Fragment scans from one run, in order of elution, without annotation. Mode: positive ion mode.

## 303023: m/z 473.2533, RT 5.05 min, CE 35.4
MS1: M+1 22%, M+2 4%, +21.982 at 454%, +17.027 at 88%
133.0847:100 111.0413:91 155.0665:88 102.0898:66 117.0534:54 264.1235:52 100.0454:47 113.0602:41 265.1168:34 400.9843:32 370.1631:32 127.0353:32 128.0736:29 175.0926:27 249.1391:25 137.0583:25 101.0471:23 159.0224:21

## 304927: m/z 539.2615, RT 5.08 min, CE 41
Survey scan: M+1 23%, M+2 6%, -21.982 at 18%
539.2607:100 331.9979:1 137.0957:1 461.9372:1 520.9033:1 454.2368:1 207.1041:1 438.0100:1 171.0192:1 444.9258:1

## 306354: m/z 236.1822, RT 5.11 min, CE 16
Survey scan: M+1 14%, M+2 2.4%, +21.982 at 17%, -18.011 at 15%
142.1199:100 136.0503:76 138.0471:16 178.1198:15 123.1135:13 143.1254:12 139.0735:6 180.0734:6 179.1023:5 119.0467:5 120.9514:5 121.0630:5 175.1430:5 194.0932:5 191.1403:5 124.1090:5 141.9655:5 180.1002:5

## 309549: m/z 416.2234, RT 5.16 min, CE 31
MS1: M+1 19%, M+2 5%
216.1197:100 159.0629:83 123.1147:55 202.1033:41 102.0899:29 115.0368:23 145.0468:17 217.1245:13 242.1363:8 124.1180:6 103.0924:6 160.0670:5 128.1052:4 176.0873:4 203.1057:4 101.0211:3

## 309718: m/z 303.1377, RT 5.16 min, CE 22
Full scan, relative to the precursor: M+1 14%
303.1370:100 102.0904:7 123.1142:5 180.0983:5 118.0621:4 109.0630:4 107.0835:3 152.9937:3 183.0748:3 128.0660:3 186.8263:3 139.0022:3 197.0638:2 202.1445:2 113.0958:2 165.0848:2 245.0661:2 104.0685:2

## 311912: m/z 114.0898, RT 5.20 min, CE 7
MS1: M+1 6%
114.0896:100

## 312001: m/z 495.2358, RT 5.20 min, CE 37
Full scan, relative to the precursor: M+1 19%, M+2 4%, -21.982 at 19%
495.2355:100 407.1812:2 462.9409:2 123.0898:2 175.0552:2 461.9379:1 493.2133:1 320.1241:1

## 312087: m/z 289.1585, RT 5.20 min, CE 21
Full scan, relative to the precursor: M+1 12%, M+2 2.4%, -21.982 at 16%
289.1581:100 123.1160:3 171.0556:3 197.0741:3 153.0456:2 241.1510:2 195.1378:2 130.0838:2 227.1792:2 202.9289:2 121.0967:2 145.0151:1 147.0435:1 274.1669:1 158.0262:1 147.1143:1 243.1372:1 229.0715:1

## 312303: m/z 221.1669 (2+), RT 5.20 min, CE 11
221.1669:100 102.0896:93 258.1653:90 123.1149:82 302.1931:27 380.2758:20 259.1682:14 149.0194:13 240.1566:8 124.1199:7 381.2766:6 140.1417:5 223.1285:5 303.1928:5 191.1207:4 120.5808:4 120.0552:4 109.0976:4

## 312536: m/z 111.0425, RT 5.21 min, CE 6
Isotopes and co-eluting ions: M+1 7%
111.0425:100 111.0782:11 110.0586:3 110.1027:2

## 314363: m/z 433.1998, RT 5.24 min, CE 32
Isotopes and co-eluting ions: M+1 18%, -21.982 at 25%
433.1993:100 105.0678:41 121.0626:8 106.0700:4 119.0471:3 271.0499:2 431.2229:2 111.0400:1

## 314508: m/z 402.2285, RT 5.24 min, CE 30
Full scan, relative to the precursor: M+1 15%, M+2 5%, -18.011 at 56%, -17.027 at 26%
103.0371:100 105.0677:10 143.0669:8 121.0832:5 131.0690:4 133.0820:4 196.0629:3

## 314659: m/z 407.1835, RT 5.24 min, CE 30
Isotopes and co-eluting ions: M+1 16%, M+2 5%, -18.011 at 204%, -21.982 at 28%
407.1830:100 349.1784:76 106.0705:8 105.0676:7 113.0582:5 233.0650:5 177.0840:4 350.1831:4 146.0707:3 119.9413:3 194.0849:3 147.0624:3 231.1274:2

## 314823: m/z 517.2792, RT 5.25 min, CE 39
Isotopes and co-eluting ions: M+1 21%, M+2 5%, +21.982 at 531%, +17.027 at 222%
111.0422:100 155.0683:78 199.0891:25 113.0580:22 137.0583:18 109.0637:15 130.1559:14 244.1134:13 123.0399:13 125.0568:12 192.0746:12 191.0867:12 198.9118:11 127.0745:10 172.1094:8 156.0718:7 333.1024:7 129.0530:6

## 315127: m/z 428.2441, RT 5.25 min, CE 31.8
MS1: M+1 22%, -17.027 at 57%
111.0426:100 133.0842:47 125.0574:36 155.0688:30 112.0449:15 131.0667:14 129.0527:13 103.0356:11 151.0952:9 168.1088:9 115.0731:8 113.0564:8 119.0779:7 274.8766:6 121.0968:6 391.1873:6 101.0546:5 245.0955:5

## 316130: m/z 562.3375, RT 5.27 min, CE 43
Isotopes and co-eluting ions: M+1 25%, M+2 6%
155.0656:100 111.0431:76 133.0838:50 175.0871:46 113.0567:46 199.0931:39 127.0721:31 216.8588:28 290.7647:17 260.1646:15 371.1423:15 219.0819:14 159.0795:12 173.0748:12 214.1233:11 131.0680:11 514.6974:10 415.1390:9

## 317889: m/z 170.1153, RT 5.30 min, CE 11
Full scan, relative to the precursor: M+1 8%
170.1155:100 124.1101:12 125.1160:3 126.1265:2 112.9685:1

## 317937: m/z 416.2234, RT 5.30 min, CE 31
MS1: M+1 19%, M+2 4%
216.1199:100 123.1148:51 159.0625:45 202.1045:30 102.0903:24 115.0367:19 145.0489:17 217.1225:11 124.1167:8 242.1342:4 203.1081:4 228.1198:4 176.0899:3

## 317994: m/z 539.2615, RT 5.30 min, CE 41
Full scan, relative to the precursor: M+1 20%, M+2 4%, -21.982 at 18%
539.2605:100 181.0825:1 157.0697:1 113.0538:1

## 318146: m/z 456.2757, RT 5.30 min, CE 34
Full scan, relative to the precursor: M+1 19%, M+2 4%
102.0881:100 386.9258:88 156.0712:73 137.0580:61 155.0641:57 193.0801:57 403.9352:48 205.0534:36 364.1440:34 111.0443:31 323.9550:27 133.0831:26 309.1550:24 402.9752:20 157.0937:19

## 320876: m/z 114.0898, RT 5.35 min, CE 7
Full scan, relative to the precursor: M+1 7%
114.0894:100 114.1263:6 114.0669:5 113.1044:2

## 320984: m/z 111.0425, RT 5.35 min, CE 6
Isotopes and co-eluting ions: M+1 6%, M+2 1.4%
111.0420:100 111.0785:15 110.0338:3 111.0180:1

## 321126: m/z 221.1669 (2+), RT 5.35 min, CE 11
123.1138:100 221.1659:90 102.0897:70 258.1660:58 302.1928:27 124.1189:12 170.0198:12 140.1395:12 163.1081:10 129.0648:9 159.1147:9 121.0974:9 179.9598:8 161.0735:8 143.9936:8 154.0728:7 149.0222:7 163.5514:7

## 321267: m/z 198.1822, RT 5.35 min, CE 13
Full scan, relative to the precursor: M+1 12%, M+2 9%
198.1820:100 155.0692:2 114.0896:2 124.1078:2 111.0775:2 100.0711:2 156.1720:2 154.1311:2 161.1287:2 114.9828:2 138.9872:1 121.0970:1 156.9920:1 102.0865:1 153.0667:1 164.1488:1 123.0783:1 128.1052:1

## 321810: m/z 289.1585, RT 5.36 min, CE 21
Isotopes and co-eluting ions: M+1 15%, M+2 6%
289.1584:100 111.0777:4 161.0581:4 115.9520:4 115.0737:4 124.1164:3 183.0750:3 109.0307:3 102.0873:3 227.0831:3 164.0685:3 202.1266:3 111.0416:3 199.0930:3 175.0743:2 166.0834:2 173.0106:2 271.1765:2

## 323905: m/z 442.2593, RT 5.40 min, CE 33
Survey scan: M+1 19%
102.0898:100 140.1409:28 123.1151:19 111.0422:11 128.1019:10 103.0919:9 302.1887:5 134.0894:4 192.9908:4 133.0840:3 184.1652:3 341.2370:3 155.1086:3 140.1044:3

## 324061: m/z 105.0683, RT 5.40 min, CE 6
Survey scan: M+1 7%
105.0685:100 103.0514:6

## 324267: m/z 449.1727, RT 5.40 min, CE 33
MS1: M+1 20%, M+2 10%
101.0202:100 189.0427:94 295.8225:75 132.0856:72 123.1133:70 233.0596:65 139.0757:63 107.0831:62 198.1850:62 142.0567:61 101.0672:59 111.0404:59 103.0947:56 253.1038:55 405.1314:54 101.0546:51 255.1057:50 162.1381:46

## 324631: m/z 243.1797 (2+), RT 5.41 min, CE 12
102.0900:100 243.1797:48 123.1145:30 302.1917:28 128.1060:4 424.3003:4 303.1943:4

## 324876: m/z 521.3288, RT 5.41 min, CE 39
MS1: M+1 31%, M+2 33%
102.0901:100 485.3519:14 123.1146:13 302.1914:7 184.1662:5 128.1050:5 103.0930:4 486.3541:3

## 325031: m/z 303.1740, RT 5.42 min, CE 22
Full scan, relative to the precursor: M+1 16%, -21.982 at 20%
303.1736:100 102.0903:65 123.1147:29 128.1051:9 107.0831:7 145.0479:6 217.1008:5 103.0366:5 285.1826:5 191.0868:5 166.1178:4 144.0987:4 184.1637:3 129.1084:3 127.0833:3 171.0739:3 173.0806:3 145.0966:3

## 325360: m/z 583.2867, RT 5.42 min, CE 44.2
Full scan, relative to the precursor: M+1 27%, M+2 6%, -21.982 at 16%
583.2861:100 539.2619:1 166.9884:1 290.7947:1 375.0035:1 581.3559:1 518.9243:1 390.7509:1 237.0743:1 433.2079:1 102.0901:1

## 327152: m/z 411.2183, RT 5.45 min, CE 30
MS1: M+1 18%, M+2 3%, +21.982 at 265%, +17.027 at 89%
111.0419:100 134.0860:26 137.0567:26 133.0832:26 117.0873:17 198.1859:17 153.1230:15 195.1171:14 109.0635:11 125.0568:11 131.0646:9 107.0687:9 243.1229:8 409.1579:5 116.0304:4

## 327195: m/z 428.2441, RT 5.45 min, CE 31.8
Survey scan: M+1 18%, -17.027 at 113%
111.0422:100 133.0835:32 131.0671:22 117.0521:10 155.0712:8 129.0534:8 127.0382:8 137.0542:8 261.1298:8 125.0568:8 367.1874:7 149.0755:6 173.0754:6 117.0873:6 113.0573:5 105.0530:4 127.0715:3

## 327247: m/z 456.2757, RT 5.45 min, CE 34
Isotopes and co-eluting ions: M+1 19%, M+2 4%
323.1605:100 144.0434:79 112.0441:67 401.9900:47 145.0867:43 133.0815:41 135.1123:40 127.0381:37 137.0555:30 435.1801:30 387.9334:25 235.8373:23

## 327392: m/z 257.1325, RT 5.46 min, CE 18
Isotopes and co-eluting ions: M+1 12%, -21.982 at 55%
257.1320:100 198.1814:2 120.9476:1 198.9977:1 137.0924:1 140.9497:1 161.1286:1 101.0581:1 126.1341:1 188.1092:1 180.9888:1 113.0593:1

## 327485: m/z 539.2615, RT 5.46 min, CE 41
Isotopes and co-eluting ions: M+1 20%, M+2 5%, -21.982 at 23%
539.2604:100 164.9951:2 240.0921:1

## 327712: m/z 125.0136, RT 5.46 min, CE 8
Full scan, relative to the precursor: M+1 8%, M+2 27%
125.0133:100 109.0999:1

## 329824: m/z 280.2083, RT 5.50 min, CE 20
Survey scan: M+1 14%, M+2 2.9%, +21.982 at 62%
129.0898:100 235.1513:63 195.0881:30 139.0036:30 124.9868:28 119.0414:27 137.0917:26 117.0559:26 126.9646:22 136.0509:22 131.0466:20 243.0802:18 219.1312:16 111.0767:14 145.0984:13 263.1334:13 221.1125:12 223.9727:11

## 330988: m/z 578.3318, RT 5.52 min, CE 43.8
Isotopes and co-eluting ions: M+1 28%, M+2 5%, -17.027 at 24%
111.0426:100 155.0681:40 113.0572:27 133.0835:24 199.0933:18 125.0575:17 125.0132:8 131.0669:8 156.0708:7 390.7570:6 127.0706:5 137.0582:5 324.8711:5 129.0529:5 135.1131:4 521.9036:4 183.1174:4 101.0581:3

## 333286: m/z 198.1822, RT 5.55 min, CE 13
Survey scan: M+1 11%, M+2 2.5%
198.1821:100 100.0734:7 107.0833:4 114.0848:3 144.9946:3 141.0379:2 126.0875:2 124.1192:2 143.0901:1 179.1009:1 171.1123:1 109.0998:1 196.1653:1 138.9608:1 141.0003:1 181.1592:1 123.1139:1 122.9671:1

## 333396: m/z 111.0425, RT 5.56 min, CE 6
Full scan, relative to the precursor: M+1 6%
111.0425:100 111.0775:12

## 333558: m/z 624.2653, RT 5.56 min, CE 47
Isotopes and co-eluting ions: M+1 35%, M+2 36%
125.0137:100 207.0546:70 238.0968:69 179.0594:65 220.0855:43 163.0290:13 189.0428:10 152.0222:8 177.0386:7 130.0757:5 185.1163:4 144.0897:4 165.0417:3 102.0894:3

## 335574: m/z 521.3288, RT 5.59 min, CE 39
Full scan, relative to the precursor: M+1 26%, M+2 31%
102.0900:100 485.3512:21 302.1908:15 128.1035:12 123.1146:8 486.3545:5 184.1650:3 103.0917:3

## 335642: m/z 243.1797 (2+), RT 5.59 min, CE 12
102.0900:100 123.1140:29 302.1923:25 243.1803:23 103.0924:9 303.1953:8 128.1056:6 124.1175:4 424.2993:4

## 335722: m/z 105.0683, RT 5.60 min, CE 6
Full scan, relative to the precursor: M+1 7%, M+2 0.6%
105.0680:100 105.0313:5 104.0559:2 105.0994:1 105.0051:1

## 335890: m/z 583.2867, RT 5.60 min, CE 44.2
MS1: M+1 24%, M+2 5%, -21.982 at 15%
583.2868:100 539.2582:1 433.2035:1 227.0705:1

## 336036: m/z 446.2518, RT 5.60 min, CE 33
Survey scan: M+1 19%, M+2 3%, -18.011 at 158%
103.0370:100 133.0843:18 103.0732:11 192.0810:8 147.0607:8 115.0727:7 104.0418:7 179.0543:7 124.1164:7 101.0581:5 119.0835:5 105.0701:5 205.0086:4 145.0780:4 134.0860:4 224.0656:4 125.9348:4 121.1005:3

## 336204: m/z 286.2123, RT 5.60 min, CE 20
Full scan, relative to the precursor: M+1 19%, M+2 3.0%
218.1505:100 286.2118:93 175.1101:21 173.0937:15 216.1353:12 159.0782:11 227.1234:8 219.1548:6 102.0904:6 125.0944:4 201.1237:3

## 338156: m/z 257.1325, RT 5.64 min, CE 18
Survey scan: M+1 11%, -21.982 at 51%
257.1330:100 160.0826:1 158.9657:1 122.0914:1 166.0775:1 180.9749:1 140.9589:1 193.1446:1

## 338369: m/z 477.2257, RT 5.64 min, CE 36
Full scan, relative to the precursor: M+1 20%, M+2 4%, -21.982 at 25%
477.2248:100 134.0874:1 180.0623:1 102.0883:1

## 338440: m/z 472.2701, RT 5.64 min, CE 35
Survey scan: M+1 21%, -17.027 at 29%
111.0422:100 133.0840:78 129.0531:26 113.0576:18 155.0650:15 125.0572:13 117.0521:12 157.0836:10 199.0838:10 132.0730:8 137.0564:8 131.0688:6 243.1162:6 109.0271:5 148.0715:5 124.9984:4 135.1139:4 128.0439:4

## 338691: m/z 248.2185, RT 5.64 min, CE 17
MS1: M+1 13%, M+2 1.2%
106.0846:100

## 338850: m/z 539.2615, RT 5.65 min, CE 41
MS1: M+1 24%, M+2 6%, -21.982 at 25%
539.2607:100 129.1087:6 537.2405:3 123.1140:3 134.0862:3 477.2155:2 479.2296:2 101.0406:2 452.1355:2 270.1451:1 299.1863:1 159.1147:1

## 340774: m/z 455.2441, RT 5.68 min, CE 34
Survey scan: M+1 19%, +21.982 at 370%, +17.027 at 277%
111.0418:100 133.0838:41 109.0273:26 192.1089:19 386.9301:16 130.0543:16 129.0529:16 137.0560:15 261.1261:14 107.0686:11 101.0569:10 131.0669:10 175.0931:9 408.1938:9 400.9731:8 171.0676:7 174.0843:6

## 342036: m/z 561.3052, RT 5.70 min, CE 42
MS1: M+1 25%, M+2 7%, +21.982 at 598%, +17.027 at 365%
111.0425:100 133.0815:56 147.0816:38 121.0993:36 112.0443:35 113.0587:29 137.0583:28 155.0641:25 232.9508:23 127.0038:21 257.1122:20 185.0075:19 211.9933:19 334.1326:17 127.0743:16 310.0543:16 131.0706:14 444.9230:13

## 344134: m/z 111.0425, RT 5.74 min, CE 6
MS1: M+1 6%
111.0421:100 111.0805:9 111.1024:1 111.0072:1

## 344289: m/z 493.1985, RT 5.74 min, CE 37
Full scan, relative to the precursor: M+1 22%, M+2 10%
107.0471:100 493.1964:87 189.0369:81 460.9436:78 105.0709:70 105.0169:62 115.0464:57 270.0991:51 210.1365:49 287.1300:47 380.9882:35 240.0921:33 165.0692:23 197.1309:18 461.9634:15 146.0191:11 105.0576:10 460.1051:7

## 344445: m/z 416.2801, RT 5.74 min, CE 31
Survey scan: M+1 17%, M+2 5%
276.0978:100 133.0813:85 119.0848:74 216.1189:71 150.0359:53 145.0444:51 124.0817:40 139.0718:34 106.0734:32 141.0996:30 105.0673:28 296.2216:25 195.0931:24 202.1068:21 214.1437:21 131.0664:20 385.2082:20 120.0295:19

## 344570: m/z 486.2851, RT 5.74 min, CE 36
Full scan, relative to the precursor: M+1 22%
102.0898:100 184.1660:17 128.1049:14 123.1143:12 302.1929:5 111.0421:4

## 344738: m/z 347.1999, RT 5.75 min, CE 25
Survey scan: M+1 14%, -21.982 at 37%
347.1997:100 261.1259:10 109.0628:6 102.0516:5 105.0674:5 115.0352:3 103.0105:3 261.1042:2 242.1601:2 145.0490:2 174.8525:2 329.1984:2 119.0846:2 269.1329:2 135.0677:2 120.0533:2 205.1160:2 107.0831:2

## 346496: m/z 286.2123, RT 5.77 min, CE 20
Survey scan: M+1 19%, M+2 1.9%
218.1513:100 286.2130:100 175.1087:19 159.0768:16 219.1541:13 216.1352:11 173.0937:10 145.0616:5 189.1237:4 125.0934:3

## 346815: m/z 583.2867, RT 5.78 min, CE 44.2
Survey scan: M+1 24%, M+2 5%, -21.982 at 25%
583.2864:100 108.0873:2 581.2700:2 221.0635:2 128.1406:2 287.9946:1 370.8201:1 102.0906:1 189.0222:1 391.1916:1 403.1882:1 444.9258:1 103.0176:1 407.0875:1 561.7902:1 407.1148:1 136.9177:1 417.2040:1

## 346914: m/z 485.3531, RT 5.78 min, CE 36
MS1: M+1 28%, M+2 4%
102.0898:100 184.1667:21 123.1139:14 128.1046:6 385.2672:6 202.1034:5 485.3510:5 302.1909:5 124.1202:4 113.0582:3 103.0950:3

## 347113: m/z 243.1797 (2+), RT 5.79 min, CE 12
102.0902:100 243.1795:72 193.1349:71 202.1039:45 123.1152:37 302.1930:32 215.1488:17 345.2360:14 127.0197:13 184.1660:10 324.2080:10 164.6073:10 103.0904:8 303.1922:7 173.1247:7 162.0725:7 142.9984:6 181.1552:6

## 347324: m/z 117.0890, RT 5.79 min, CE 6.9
101.0162:100

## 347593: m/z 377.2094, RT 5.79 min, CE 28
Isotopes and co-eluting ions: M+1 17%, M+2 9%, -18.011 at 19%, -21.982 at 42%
377.2089:100 177.0847:6 163.0686:2 109.0982:2 120.0185:2 225.0844:1 122.0375:1 147.0734:1 105.0322:1 241.0979:1 146.1033:1 359.2163:1 138.9607:1 150.0797:1 259.0816:1 303.0601:1 316.0588:1 262.1292:1

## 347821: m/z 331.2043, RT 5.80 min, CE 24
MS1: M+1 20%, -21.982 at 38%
331.2046:100 115.0363:7 128.1052:5 109.0626:4 111.0405:4 138.1255:4 107.0832:4 158.1069:4 197.1298:4 199.1034:3 175.1438:3 123.1139:3 153.0505:3 219.1693:3 156.0641:3 167.0869:3 142.1188:3 245.1543:2

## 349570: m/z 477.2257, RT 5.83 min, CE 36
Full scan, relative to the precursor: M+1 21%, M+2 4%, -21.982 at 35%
477.2262:100 123.1058:1 475.1063:1

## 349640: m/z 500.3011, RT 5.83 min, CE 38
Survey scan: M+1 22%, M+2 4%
111.0404:100 102.0878:55 198.1426:30 217.1059:20 115.0575:20 133.0815:19 129.0509:15 106.0728:12

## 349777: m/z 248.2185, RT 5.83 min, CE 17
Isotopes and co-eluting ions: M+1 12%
106.0849:100 107.0875:5

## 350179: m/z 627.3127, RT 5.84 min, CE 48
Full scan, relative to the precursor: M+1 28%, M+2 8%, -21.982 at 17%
627.3126:100 172.0859:2 126.0169:2 222.0796:2 327.1376:2 130.1564:1 240.0924:1 261.0699:1 127.0113:1 609.2677:1 238.0927:1 405.1739:1 168.0085:1 583.2893:1 353.0647:1 310.7579:1 185.0448:1 208.0519:1

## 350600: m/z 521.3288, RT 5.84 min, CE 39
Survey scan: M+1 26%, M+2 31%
102.0898:100 184.1658:24 485.3497:17 302.1920:12 185.1696:7 486.3547:6 477.2206:6 128.1044:5 118.0838:5 324.2106:5 103.0927:4 162.0727:4 385.2624:4 123.1155:4 113.0574:3 136.0573:3

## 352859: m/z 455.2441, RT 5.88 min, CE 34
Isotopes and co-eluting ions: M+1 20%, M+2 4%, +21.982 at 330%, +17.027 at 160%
111.0433:100 107.0661:34 173.0787:20 402.9657:14 437.2227:13 113.0046:12 130.1591:11 192.0701:8 436.2051:8 155.0646:8 133.0798:7 400.9712:6 386.9373:4

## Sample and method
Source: Homo sapiens
Acquired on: Agilent 6550 QTOF
Method: RPLC positive mode
Material: follicular fluid
Run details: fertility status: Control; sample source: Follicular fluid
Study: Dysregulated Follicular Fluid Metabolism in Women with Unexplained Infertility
